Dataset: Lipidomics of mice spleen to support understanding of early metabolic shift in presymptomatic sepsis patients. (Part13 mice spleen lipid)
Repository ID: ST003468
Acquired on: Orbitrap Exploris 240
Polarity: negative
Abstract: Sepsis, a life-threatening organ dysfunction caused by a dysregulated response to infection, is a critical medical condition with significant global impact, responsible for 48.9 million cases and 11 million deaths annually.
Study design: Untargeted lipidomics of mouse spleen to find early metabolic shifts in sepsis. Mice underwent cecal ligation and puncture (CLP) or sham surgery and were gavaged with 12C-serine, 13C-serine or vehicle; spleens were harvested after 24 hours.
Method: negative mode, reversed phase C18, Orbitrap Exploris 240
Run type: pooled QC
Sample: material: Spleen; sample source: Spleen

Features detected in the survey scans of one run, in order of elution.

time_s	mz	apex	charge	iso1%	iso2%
267	1025.162	1.1e6	-	-	-
267	1116.212	9.7e5	1	93	62
267	1115.211	8.6e5	-	-	-
267	203.087	8.5e5	-	-	-
267	521.083	7.2e5	1	45	37
267	595.099	3.4e5	-	-	-
267	834.035	3.3e5	-	-	-
267	729.025	2.9e5	1	51	56
267	739.052	2.5e5	-	-	-
268	954.123	2.4e6	1	80	51
268	639.127	2.2e6	1	58	44
268	593.122	1.7e6	-	-	-
268	594.123	1.1e6	-	-	-
268	683.135	7.5e5	1	70	39
268	595.123	7.1e5	1	23	-
268	769.148	4.7e5	1	63	50
268	739.012	4.3e5	-	-	-
268	737.013	3.1e5	-	-	-
268	565.091	2.9e5	-	-	-
268	935.112	2.5e5	1	75	79
269	953.122	2.5e6	-	-	-
269	727.101	1.9e6	1	61	48
269	824.004	6.0e5	1	81	91
269	813.974	4.8e5	1	66	105
269	780.045	3.8e5	1	66	50
269	738.011	2.9e5	-	-	-
269	654.302	1.7e6	1	30	-
269	755.962	1.1e6	1	59	62
269	753.964	9.1e5	1	63	-
269	788.076	8.0e5	1	52	65
269	805.076	3.5e5	-	-	-
269	787.049	3.1e5	-	-	-
269	807.077	2.5e5	-	-	-
270	761.997	2.7e5	-	-	-
271	695.130	7.2e5	1	54	44
271	706.023	2.8e5	1	51	37
271	714.055	2.7e5	1	49	63
271	704.026	2.5e5	-	-	-
271	564.344	1.5e6	1	36	6
271	346.177	3.1e5	-	-	-
275	256.955	4.0e5	-	-	-
275	519.104	1.8e6	1	45	30
275	789.144	1.5e6	1	70	54
275	736.016	4.0e5	-	-	-
276	645.130	3.0e5	1	55	72
276	843.518	2.6e5	1	55	-
276	877.120	2.5e5	-	-	-
277	669.120	1.5e6	1	67	-
277	725.121	9.1e5	1	58	38
277	795.147	6.1e5	1	73	76
277	734.018	3.8e5	1	62	-
277	822.166	3.8e5	1	73	53
278	579.070	1.2e6	1	55	43
278	744.047	7.0e5	1	53	64
278	884.035	2.4e5	1	75	-
278	848.058	2.3e6	1	72	83
278	829.134	2.1e6	1	71	59
278	858.087	1.5e6	1	73	55
278	671.122	4.9e5	1	41	-
278	886.027	3.1e5	1	61	-
280	207.837	2.5e5	-	-	-
280	206.973	1.4e6	-	-	-
280	219.845	4.8e5	-	-	-
280	221.842	3.5e5	-	-	-
280	833.114	3.3e5	-	-	-
280	205.840	2.5e5	-	-	-
281	210.950	4.6e5	-	-	-
282	869.533	4.9e5	1	59	16
282	704.026	2.8e5	1	55	97
282	695.130	7.6e5	1	47	32
283	896.082	1.0e6	-	-	-
284	743.138	1.6e6	1	55	49
284	878.158	1.0e6	-	-	-
284	904.115	8.1e5	-	-	-
284	733.065	1.7e6	1	44	-
284	672.098	8.5e5	-	-	-
285	671.099	1.1e6	-	-	-
285	897.082	8.9e5	-	-	-
285	583.139	6.3e5	-	-	-
286	731.066	2.1e6	-	-	-
286	732.066	1.8e6	-	-	-
286	805.294	1.5e6	-	-	-
286	857.116	7.5e5	1	77	-
286	505.123	7.0e5	-	-	-
286	200.797	6.4e5	-	-	-
286	847.206	6.3e5	-	-	-
286	864.194	4.6e5	-	-	-
286	828.196	2.1e6	-	-	-
286	805.117	1.8e6	-	-	-
286	837.175	1.7e6	1	53	66
286	243.053	1.6e6	-	-	-
286	821.115	1.3e6	1	56	74
286	920.029	1.3e6	1	85	60
286	887.052	1.2e6	1	60	-
286	905.072	1.1e6	-	-	-
286	900.081	1.0e6	-	-	-
286	929.076	9.3e5	1	83	-
286	317.072	8.5e5	-	-	-
286	923.141	8.4e5	1	88	-
286	440.889	6.4e5	-	-	-
